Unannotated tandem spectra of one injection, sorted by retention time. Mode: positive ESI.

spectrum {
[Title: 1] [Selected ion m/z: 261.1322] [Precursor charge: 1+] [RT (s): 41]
  Ion m/z    height
===================
  261.130       100
  261.162        14
  261.191        11
  261.071         6
  260.164         6
  261.090         4
  260.200         1
  260.128         1
}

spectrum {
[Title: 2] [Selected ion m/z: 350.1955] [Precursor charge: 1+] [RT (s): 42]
  Ion m/z    height
===================
  350.196       100
  332.116         3
  304.122         2
  332.154         1
  332.187         1
  333.145         1
  332.078         1
  289.118         1
  286.108         1
  314.101         1
  261.122         1
  304.082         1
  306.207         1
  333.108         1
  305.113         1
  276.087         1
  260.091         1
}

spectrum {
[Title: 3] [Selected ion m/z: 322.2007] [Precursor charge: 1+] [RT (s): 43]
  Ion m/z    height
===================
  322.202       100
  304.122         2
  304.083         1
  276.126         1
  304.157         1
  305.114         1
  276.088         1
  277.121         1
  304.192         1
  248.092         1
}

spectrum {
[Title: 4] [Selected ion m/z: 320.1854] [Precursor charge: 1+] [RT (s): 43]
  Ion m/z    height
===================
  320.188       100
  274.110         1
  302.106         1
  302.176         1
}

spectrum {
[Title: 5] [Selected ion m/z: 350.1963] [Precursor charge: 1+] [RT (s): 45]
  Ion m/z    height
===================
  350.197       100
  332.117         4
  332.153         2
  304.124         2
  332.078         2
  304.084         2
  305.116         1
  333.108         1
  290.102         1
  332.189         1
   66.920         1
  258.113         1
   53.948         1
}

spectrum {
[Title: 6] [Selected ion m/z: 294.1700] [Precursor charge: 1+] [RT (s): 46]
  Ion m/z    height
===================
  294.171       100
  262.127         5
  276.144         2
  244.117         2
  252.973         2
  248.091         2
  276.087         1
  164.985         1
  234.113         1
  246.863         1
  169.073         1
  156.101         1
  188.107         1
  254.167         1
  250.147         1
  238.866         1
  119.890         1
  195.228         1
   93.010         1
   54.905         1
   51.958         1
   78.979         1
   62.008         1
   72.048         1
  121.912         1
   82.985         1
   78.995         1
}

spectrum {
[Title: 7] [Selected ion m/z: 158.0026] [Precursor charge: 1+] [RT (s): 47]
  Ion m/z    height
===================
  125.002       100
  106.991        19
   97.007        18
  158.002         7
  148.018         4
  143.013         2
  130.007         2
}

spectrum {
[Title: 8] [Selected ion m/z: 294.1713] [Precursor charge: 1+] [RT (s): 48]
  Ion m/z    height
===================
  294.172       100
  262.129         5
  252.974         5
  226.892         4
  270.985         3
  262.880         2
  256.178         2
   90.955         2
  223.788         2
}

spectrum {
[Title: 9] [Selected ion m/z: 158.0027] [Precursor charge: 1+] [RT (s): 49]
  Ion m/z    height
===================
  125.002       100
   97.007        19
  106.991        16
  158.002         8
  148.018         5
  130.008         3
  143.012         2
}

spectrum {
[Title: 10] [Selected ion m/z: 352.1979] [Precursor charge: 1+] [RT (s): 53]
  Ion m/z    height
===================
  335.124       100
  335.087        65
  307.092        55
  307.129        39
  293.112        23
  336.109        22
  335.160        20
  309.108        19
  317.109        18
  289.080        17
  289.113        17
  291.133        16
  321.108        15
  335.192        14
  148.096        12
  275.101        12
  291.098        12
  308.111        12
  292.982        12
  321.142        11
  347.907        11
  303.098        11
  308.078        10
  292.081         9
  279.097         9
  105.106         9
  263.100         9
  308.663         8
  345.775         8
  279.134         8
  120.097         8
   63.070         8
  293.150         8
   84.907         7
   58.975         7
  100.080         7
}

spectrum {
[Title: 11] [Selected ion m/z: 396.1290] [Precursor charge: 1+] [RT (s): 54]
  Ion m/z    height
===================
  379.112       100
  351.118        90
  333.105        56
  337.102        42
  379.151        39
  289.116        28
  315.095        27
  365.099        27
  337.140        26
  334.094        26
  307.129        26
  361.103        25
  335.123        24
  365.137        24
  361.139        22
  337.065        18
  351.082        16
  351.159        16
  306.096        15
  295.091        14
  140.069        14
  163.838        14
  192.839        14
  316.081        13
  335.163        13
  316.119        13
  334.128        12
  274.712        12
  138.986        12
}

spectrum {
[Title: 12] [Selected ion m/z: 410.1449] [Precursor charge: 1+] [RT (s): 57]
  Ion m/z    height
===================
  393.131       100
  393.084        47
  365.091        44
  375.118        39
  347.122        38
  365.132        37
  393.168        33
  351.118        32
  394.109        31
  347.084        28
  361.101        24
  375.079        23
  379.112        23
  337.103        23
  333.106        21
  331.091        20
  329.112        19
  276.084        18
  330.098        18
  337.140        14
  348.106        14
  317.117        13
  277.828        13
  183.178        13
  187.112        13
  286.142        12
  334.095        12
  205.084        12
  305.110        12
  201.930        12
  173.952        12
  190.983        12
   75.100        12
  250.106        12
   76.952        11
  349.140        11
}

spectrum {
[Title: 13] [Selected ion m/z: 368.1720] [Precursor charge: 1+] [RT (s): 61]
  Ion m/z    height
===================
  351.119       100
  323.123        44
  333.110        27
  305.109        25
  324.107        21
  351.155        19
  337.103        18
  309.108        17
  351.081        17
  306.098        17
  352.102        14
  327.120        14
  325.140        13
  323.085        12
  225.086        12
  295.093        12
  307.129        12
  334.092        11
  291.097        11
  278.103        10
  337.137         9
  124.075         8
  295.128         7
  233.077         7
  311.216         7
  211.075         6
  309.840         6
  169.940         6
}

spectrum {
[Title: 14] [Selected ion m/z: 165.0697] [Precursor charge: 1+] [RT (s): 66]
  Ion m/z    height
===================
  165.070       100
  137.059         2
  147.080         2
  137.096         1
  141.065         1
  123.081         1
  119.085         1
  109.065         1
}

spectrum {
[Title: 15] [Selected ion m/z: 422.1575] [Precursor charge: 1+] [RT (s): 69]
  Ion m/z    height
===================
  405.129       100
  377.134        51
  363.119        39
  359.123        34
  377.094        34
  405.088        33
  387.118        30
  391.110        27
  359.081        26
  345.110        26
  341.107        23
  391.152        22
  331.089        21
  333.106        21
  361.138        20
  287.095        20
  343.124        18
  379.105        17
  334.124        15
  363.077        15
  379.148        14
  343.161        14
  349.100        14
  167.818        12
  378.122        12
  100.063        12
  405.168        12
  175.004        11
  145.975        11
  270.874        11
  128.089        11
  213.175        11
   59.933        10
}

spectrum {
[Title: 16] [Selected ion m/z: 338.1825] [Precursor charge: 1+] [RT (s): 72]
  Ion m/z    height
===================
  321.110       100
  293.115        56
  321.146        35
  322.090        30
  275.103        29
  279.101        23
  294.099        20
  277.120        17
  321.178        15
  294.136        14
  303.097        14
  307.130        12
  279.136        12
  304.085        12
  293.151        11
  311.126        11
  276.087        11
  234.112        11
  249.124        11
  250.109        10
  278.103        10
  248.089        10
  152.848         9
  321.073         8
  215.049         7
  327.229         7
  307.096         7
  322.361         7
  224.960         7
  296.961         7
   97.988         6
  265.123         6
  278.694         6
  145.062         6
   57.037         6
  155.853         6
}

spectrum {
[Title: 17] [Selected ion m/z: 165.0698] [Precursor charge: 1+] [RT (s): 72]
  Ion m/z    height
===================
  165.069       100
  137.060         2
  137.095         2
  147.080         1
  123.080         1
  147.043         1
  109.064         1
   95.048         1
  109.101         1
  119.085         1
  123.044         1
  105.033         1
  148.975         1
}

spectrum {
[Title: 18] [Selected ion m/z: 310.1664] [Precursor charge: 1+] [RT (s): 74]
  Ion m/z    height
===================
  293.114       100
  265.118        48
  294.096        30
  293.150        21
  248.092        20
  267.135        19
  293.079        19
  266.103        17
  251.103        16
  276.089        16
  267.098        15
  279.097        14
  250.107        14
  221.129        13
  204.102        13
  283.133        12
  265.083        12
  140.962        10
  182.079        10
  222.113         9
  177.906         8
  249.125         8
  119.886         8
  194.044         8
  165.103         8
  152.069         8
   83.007         8
  294.133         7
  238.246         7
  166.087         7
   80.902         7
   60.965         7
   53.926         7
   74.017         6
}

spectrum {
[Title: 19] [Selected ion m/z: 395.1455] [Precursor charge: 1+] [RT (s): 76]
  Ion m/z    height
===================
  378.125       100
  350.120        46
  378.083        39
  332.116        39
  360.114        37
  350.090        27
  332.079        24
  379.111        22
  322.095        22
  360.072        19
  318.100        18
  336.115        18
  351.120        17
  333.108        15
  336.075        15
  288.126        12
  335.023        11
  314.105        11
  279.844        10
   84.026        10
  362.270        10
  141.106        10
  183.113        10
  304.125        10
   76.108        10
  222.886        10
  258.177        10
  168.825        10
  378.164         9
  216.071         9
  120.998         9
  128.929         9
   65.905         8
   69.952         8
}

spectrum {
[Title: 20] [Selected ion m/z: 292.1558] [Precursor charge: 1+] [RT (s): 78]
  Ion m/z    height
===================
  292.154       100
  274.106         2
  246.111         2
  246.075         2
  274.143         1
  264.084         1
  218.080         1
  130.085         1
  275.104         1
  274.069         1
  247.109         1
  220.097         1
  248.161         1
  248.125         1
  180.101         1
   58.022         1
   71.070         1
  124.960         1
  203.191         1
  241.080         1
}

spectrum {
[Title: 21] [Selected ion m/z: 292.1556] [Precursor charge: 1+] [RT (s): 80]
  Ion m/z    height
===================
  292.155       100
  274.107         1
  232.097         1
  274.072         1
  246.112         1
  275.102         1
  246.075         1
  218.080         1
  259.236         1
  220.096         1
  202.086         1
  130.085         1
  141.096         1
  219.109         1
  230.116         1
  180.899         1
   69.078         1
  257.121         1
  284.047         1
   52.976         1
  135.978         1
  146.080         1
}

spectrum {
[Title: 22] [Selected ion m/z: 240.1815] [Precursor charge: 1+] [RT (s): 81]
  Ion m/z    height
===================
  195.122       100
  222.149        65
   89.060        64
  212.108        55
  133.085        47
  212.070        44
   59.890        36
  186.134        35
   74.922        34
   79.965        33
   65.061        31
   75.033        31
   67.085        30
  137.097        30
   82.058        29
   65.985        29
   51.976        28
   60.918        28
   63.950        28
}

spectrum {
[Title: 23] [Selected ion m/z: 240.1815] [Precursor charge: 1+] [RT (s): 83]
  Ion m/z    height
===================
  195.122       100
  222.113        80
  222.148        70
  212.107        66
  133.085        56
   89.060        50
  196.168        45
  222.075        36
  167.198        32
  162.881        32
  208.099        31
  148.141        30
   84.931        29
  114.157        28
}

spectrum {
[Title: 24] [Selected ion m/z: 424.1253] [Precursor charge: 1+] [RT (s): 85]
  Ion m/z    height
===================
  407.103       100
  379.112        79
  361.103        74
  407.149        73
  389.096        41
  365.133        39
  333.107        35
  389.133        34
  347.119        30
  408.091        29
  365.095        29
  361.138        28
  351.114        27
  317.112        27
  335.121        26
  321.108        25
  390.080        22
  238.072        19
  362.124        17
  229.269        17
  410.114        17
  269.734        17
  385.190        16
  279.329        16
  393.130        16
  297.730        16
  381.167        16
  314.252        16
  275.916        15
  119.028        15
  195.916        15
  412.896        14
  120.120        14
}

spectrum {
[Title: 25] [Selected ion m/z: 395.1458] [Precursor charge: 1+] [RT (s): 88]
  Ion m/z    height
===================
  395.147       100
  377.137        35
  377.097        24
  349.137        15
  349.101        15
  359.127         9
  331.125         8
  335.125         8
  331.088         8
  303.091         6
  359.088         6
  378.121         6
  335.086         6
  350.125         5
  360.109         5
  363.121         5
  305.114         5
  377.170         5
  317.110         5
  351.159         4
  336.111         4
  267.101         3
  291.136         3
  288.123         3
  104.119         2
  289.118         2
  136.076         2
  196.062         2
  322.088         2
  317.071         2
  216.237         2
  321.103         2
  214.038         2
}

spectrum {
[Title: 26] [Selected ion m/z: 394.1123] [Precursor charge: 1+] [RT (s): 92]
  Ion m/z    height
===================
  377.135       100
  377.094        69
  349.102        41
  349.138        39
  359.124        35
  363.118        30
  335.123        27
  331.126        27
  359.084        25
  335.084        18
  350.125        15
  317.110        15
  305.114        15
  360.108        15
  378.123        13
  331.089        13
  333.143        13
  321.108        12
  377.174        12
  243.101        11
  345.108        10
  292.116         9
  304.114         9
  229.085         8
  363.080         8
  217.084         8
  267.099         8
  303.092         7
  258.975         7
  241.085         7
  242.078         7
  288.087         7
  290.100         7
  249.126         7
  314.108         7
  123.966         6
}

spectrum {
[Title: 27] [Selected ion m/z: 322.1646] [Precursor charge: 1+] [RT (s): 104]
  Ion m/z    height
===================
  305.113       100
  277.117        52
  291.097        32
  306.097        31
  305.149        31
  278.101        25
  261.123        20
  263.103        18
  234.112        17
  279.135        17
  295.128        16
  287.104        16
  260.092        15
  305.078        13
  262.106        13
  259.106        13
  281.113        10
  233.128         9
  277.081         8
  306.135         8
  122.059         8
  232.095         8
  249.123         7
  168.065         7
  295.093         7
  220.095         7
  291.133         6
  279.170         6
  236.090         5
  219.963         4
  166.184         4
  235.108         4
  190.123         4
  216.101         4
  191.107         4
   62.984         4
}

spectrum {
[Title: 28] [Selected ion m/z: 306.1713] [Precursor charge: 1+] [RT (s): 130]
  Ion m/z    height
===================
  289.118       100
  261.123        40
  290.100        26
  279.134        26
  262.107        26
  263.139        20
  289.154        20
  275.103        19
  289.083        16
  247.110        15
  265.118        12
  275.139        12
  246.112        12
  263.103         9
  244.096         9
  245.128         9
  279.100         8
  261.087         7
  190.085         7
  262.143         7
  220.095         6
  306.171         6
  206.080         6
  235.144         6
  217.085         6
  216.102         6
  204.101         6
  271.107         6
  233.095         5
  122.059         4
  245.093         4
  173.095         4
   81.902         4
  178.084         4
  136.076         4
  150.091         4
}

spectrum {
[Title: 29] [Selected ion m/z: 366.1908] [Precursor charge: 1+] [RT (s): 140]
  Ion m/z    height
===================
  366.190       100
  349.139        69
  349.101        41
  321.143        26
  321.107        23
  335.123        20
  331.128        18
  307.127        16
  303.129        13
  350.124        11
  305.148        10
  304.115        10
  289.118        10
  317.113         9
  331.088         9
  293.113         9
  277.118         9
  322.124         9
  303.091         9
  323.158         8
  335.086         8
  332.109         8
  307.089         7
  305.112         7
  349.177         7
  234.111         5
  262.105         5
  233.080         5
  291.132         4
  257.083         4
  276.122         4
  306.094         4
  260.128         4
  350.086         4
  275.097         4
  339.157         4
}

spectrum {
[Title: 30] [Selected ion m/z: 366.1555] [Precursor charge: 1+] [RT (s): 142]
  Ion m/z    height
===================
  349.141       100
  349.103        48
  321.114        28
  321.140        26
  335.122        25
  331.128        18
  307.129        18
  350.126        17
  366.160        14
  303.133        13
  322.130        13
  332.111        12
  317.111        12
  307.092        11
  349.179        11
  293.114        11
  304.120        11
  323.162        10
  305.148        10
  305.117         9
  331.091         9
  303.094         8
  275.102         8
  289.118         8
  277.118         8
  278.103         7
  260.127         7
  325.141         7
  288.124         7
  306.135         6
  323.125         6
  304.083         6
  232.098         6
  322.094         5
  263.103         5
  152.070         5
}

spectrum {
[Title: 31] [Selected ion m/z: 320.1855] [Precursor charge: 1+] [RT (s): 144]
  Ion m/z    height
===================
  320.185       100
  302.102         3
  302.136         3
  274.104         2
  292.118         2
  303.133         2
  260.087         1
  275.138         1
  246.113         1
  275.101         1
  276.128         1
  274.144         1
  260.127         1
  303.097         1
  232.097         1
  302.176         1
  246.148         1
  256.097         1
  216.101         1
  258.111         1
  292.156         1
}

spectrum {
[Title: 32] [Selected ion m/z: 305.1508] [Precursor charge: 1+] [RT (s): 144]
  Ion m/z    height
===================
  305.155       100
  259.143        16
  287.103         2
  287.136         2
  277.119         2
  259.110         1
  261.123         1
  273.124         1
  263.103         1
  288.124         1
  216.102         1
  288.087         1
}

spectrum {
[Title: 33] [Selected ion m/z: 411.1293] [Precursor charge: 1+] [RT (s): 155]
  Ion m/z    height
===================
  411.129       100
  393.126        88
  393.172        61
  365.135        46
  337.140        43
  379.113        40
  351.119        38
  347.123        34
  333.107        33
  375.117        30
  361.104        26
  379.154        25
  375.161        19
  348.108        17
  349.139        17
  337.104        16
  351.156        16
  348.144        15
  305.109        13
  394.115        13
  329.108        13
  394.150        12
  365.173        12
  331.129        12
  321.147        12
  347.163        12
  259.096        11
  320.114        11
  304.119        11
  194.080        11
  332.112        11
  376.103        11
  319.128        11
  303.129        11
  361.139        10
  309.109        10
}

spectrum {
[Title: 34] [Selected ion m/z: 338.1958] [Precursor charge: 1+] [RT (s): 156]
  Ion m/z    height
===================
  321.146       100
  321.109        71
  338.197        53
  293.114        42
  307.129        39
  322.130        27
  293.150        24
  279.132        22
  279.099        19
  294.131        16
  276.123        16
  265.120        15
  277.120        15
  307.094        14
  303.097        14
  304.118        13
  289.118        12
  261.123        11
  295.131        11
  303.132        11
  294.098        11
  234.112        10
  276.087        10
  311.128        10
  275.102         9
  278.139         9
  249.124         9
  322.093         9
  278.103         9
  320.988         9
  250.107         9
  277.155         8
  124.075         8
  194.081         8
  248.091         7
  321.185         7
}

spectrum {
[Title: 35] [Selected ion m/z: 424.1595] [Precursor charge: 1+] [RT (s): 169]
  Ion m/z    height
===================
  407.146       100
  393.127        70
  379.152        56
  389.134        56
  347.124        51
  365.136        45
  375.118        44
  361.141        43
  407.194        36
  351.122        32
  393.173        30
  379.109        25
  333.111        22
  363.157        18
  329.111        17
  407.108        16
  371.121        16
  351.159        16
  380.138        16
  301.115        15
  343.126        15
  334.133        14
  318.133        13
  357.110        13
  364.144        12
  307.132        12
  323.127        12
  346.132        12
  408.169        12
  315.096        12
  333.143        12
  362.128        12
  316.118        12
  337.141        12
  259.097        12
  304.121        11
}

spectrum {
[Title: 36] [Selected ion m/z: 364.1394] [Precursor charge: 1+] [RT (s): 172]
  Ion m/z    height
===================
  364.140       100
  347.122        77
  347.160        53
  319.127        40
  333.106        39
  333.143        29
  305.112        27
  319.164        14
  320.111        13
  348.105        13
  305.148        12
  321.142        12
  348.143        11
  337.139        11
  301.106        11
  287.100        10
  346.131        10
  291.095         9
  329.109         9
  304.117         9
  321.181         8
  291.132         8
  303.130         7
  315.131         7
  276.121         7
  323.122         7
  315.094         7
  302.100         7
  329.148         6
  303.168         6
  273.117         6
  320.153         6
  346.165         6
  289.115         6
  262.107         6
  231.100         6
}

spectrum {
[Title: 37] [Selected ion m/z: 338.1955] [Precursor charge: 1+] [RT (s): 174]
  Ion m/z    height
===================
  338.196       100
  321.145        91
  307.129        50
  321.109        39
  293.114        32
  293.149        26
  322.128        24
  279.135        19
  303.133        18
  289.119        15
  294.134        15
  265.119        15
  279.102        14
  297.109        11
  307.094        11
  277.154        11
  276.122        10
  321.182        10
  304.117         9
  124.075         9
  261.122         8
  294.097         8
  275.102         7
  234.112         7
  262.107         7
  278.138         7
  277.121         7
  280.118         7
  322.093         6
  251.105         6
  250.107         6
  303.095         6
  265.084         6
  246.112         6
  249.123         6
  311.129         6
}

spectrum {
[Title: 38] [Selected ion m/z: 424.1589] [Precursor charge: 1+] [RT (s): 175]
  Ion m/z    height
===================
  407.147       100
  393.128        54
  379.152        43
  347.124        41
  365.136        40
  407.192        39
  375.121        34
  361.139        33
  389.134        31
  351.120        28
  393.173        18
  333.107        17
  333.143        17
  363.157        16
  408.132        16
  375.158        15
  364.140        14
  362.128        13
  379.114        12
  329.114        12
  345.142        12
  319.124        12
  380.137        12
  301.111        11
  351.158        11
  318.136        11
  305.110        11
  343.123        11
  330.099        10
  366.121        10
  381.207        10
  303.134        10
  381.164        10
  271.098        10
  337.141        10
  274.110        10
}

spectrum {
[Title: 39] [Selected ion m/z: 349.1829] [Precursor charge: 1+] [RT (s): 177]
  Ion m/z    height
===================
  349.181       100
  331.130         1
}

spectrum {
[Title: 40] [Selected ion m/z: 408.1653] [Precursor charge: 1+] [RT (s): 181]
  Ion m/z    height
===================
  391.150       100
  377.134        66
  408.166        62
  363.157        39
  349.139        37
  359.123        35
  391.190        30
  335.123        27
  363.118        27
  331.128        27
  391.103        26
  345.143        25
  373.140        23
  317.111        21
  392.132        20
  349.100        16
  364.138        15
  365.171        14
  374.124        13
  346.130        12
  347.158        12
  350.126        11
  377.170        10
  347.120         9
  302.138         9
  331.088         9
  321.143         9
  348.146         9
  365.125         9
  271.096         9
  292.117         8
  307.128         8
  138.090         8
  303.128         8
  317.145         8
  345.103         8
}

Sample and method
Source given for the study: environmental samples
Mass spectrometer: Q Exactive
Sample: material: deep seawater dissolved organic matter; setting: GOSHIP cruise, Pacific, deep water (>500 m)
Project: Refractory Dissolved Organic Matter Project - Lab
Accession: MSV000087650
